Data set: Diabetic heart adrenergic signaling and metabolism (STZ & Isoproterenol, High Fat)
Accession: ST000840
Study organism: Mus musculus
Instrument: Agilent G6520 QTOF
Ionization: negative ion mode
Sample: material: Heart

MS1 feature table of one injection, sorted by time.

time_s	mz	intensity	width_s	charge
1559	208.058	9.1e2	15	-
1560	152.930	6.7e2	32	-
1561	439.853	1.1e3	62	-
1561	501.234	6.8e2	9	-
1562	174.047	1.3e3	25	-
1563	146.019	9.5e2	7	-
1563	197.946	8.6e2	66	-
1563	209.054	7.4e2	9	-
1563	134.963	7.4e2	40	-
1564	514.923	8.4e2	112	-
1564	116.920	6.9e2	11	-
1565	254.944	8.8e2	12	-
1565	316.869	8.3e2	22	-
1566	188.927	9.1e2	16	-
1566	215.900	6.8e2	37	-
1567	192.056	8.8e2	44	-
1568	332.896	1.1e3	25	-
1569	176.913	1.2e3	9	-
1569	518.824	1.2e3	133	-
1570	138.929	1.1e3	97	-
1570	254.947	7.6e2	4	-
1570	475.819	7.1e2	12	-
1571	491.253	7.1e2	10	-
1571	273.868	7.0e2	15	-
1572	398.841	1.1e3	14	-
1572	318.135	8.3e2	10	-
1572	254.890	7.6e2	25	-
1573	263.993	8.9e2	50	-
1573	254.942	7.0e2	7	-
1574	253.008	7.5e2	11	-
1575	290.887	1.1e3	31	-
1576	439.857	8.2e2	14	-
1576	365.876	8.0e2	6	-
1577	318.129	1.0e3	11	-
1578	356.973	7.7e2	21	-
1578	285.035	7.3e2	14	-
1579	289.895	1.3e3	29	-
1579	116.920	8.4e2	14	-
1580	502.239	1.1e3	7	-
1580	216.901	8.6e2	8	-
